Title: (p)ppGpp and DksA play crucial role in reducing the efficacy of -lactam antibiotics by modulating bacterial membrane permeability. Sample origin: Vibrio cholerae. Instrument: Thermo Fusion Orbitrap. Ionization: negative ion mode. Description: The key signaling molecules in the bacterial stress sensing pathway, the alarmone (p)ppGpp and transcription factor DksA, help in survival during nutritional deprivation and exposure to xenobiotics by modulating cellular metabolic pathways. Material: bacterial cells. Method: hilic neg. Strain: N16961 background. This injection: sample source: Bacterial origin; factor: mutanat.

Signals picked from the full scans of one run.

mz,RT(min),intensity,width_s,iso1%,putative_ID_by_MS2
132.868,0.08,2.1e5,12,-,
134.865,0.08,1.3e5,11,-,
134.866,0.08,7.6e4,14,-,
164.836,0.20,6.3e4,41,-,
160.842,0.26,2.2e5,37,-,
162.839,0.29,2.1e5,39,3,
116.928,0.82,1.7e5,14,-,
666.060,0.85,8.2e5,7,42,
321.211,0.88,9.6e4,7,17,
413.133,0.88,9.0e4,5,-,
399.117,0.88,7.6e4,7,-,
339.200,0.91,1.0e7,9,21,
473.283,0.91,1.8e6,9,30,C28H42O4P-
309.175,0.91,6.4e5,9,13,
294.183,0.91,4.0e5,7,-,
337.206,0.91,2.7e5,7,16,
421.227,0.91,2.0e5,9,23,C20H37O7S-
353.216,0.91,1.6e5,7,20,
295.175,0.91,1.3e5,7,-,
423.161,0.91,1.2e5,9,-,
381.232,0.91,1.1e5,7,-,
197.808,0.91,9.8e4,7,-,
409.146,0.91,8.4e4,9,-,
437.177,0.91,7.9e4,7,-,
195.811,0.91,6.9e4,7,-,
665.392,0.91,6.1e4,5,-,
325.185,0.94,1.4e7,7,20,C18H29O3S-
311.169,0.94,9.1e6,7,18,C17H27O3S-
265.148,0.94,7.5e6,9,13,C12H26O4S [M-H]-
485.283,0.94,2.2e6,9,30,
297.153,0.94,1.7e6,9,17,C16H25O3S-
353.201,0.94,2.8e5,9,16,
134.895,0.94,1.5e5,11,-,
337.185,0.94,1.1e5,7,-,
397.227,0.94,1.0e5,7,-,
323.169,0.94,8.3e4,9,-,
275.169,0.97,4.6e5,7,13,C14H27O3S-
719.487,1.00,7.0e6,7,41,PG 32:1; C38H73O10P [M-H]-
717.472,1.00,3.1e6,7,42,PG 32:2; C38H71O10P [M-H]-
745.503,1.00,3.0e6,9,44,PG 34:2; C40H75O10P [M-H]-
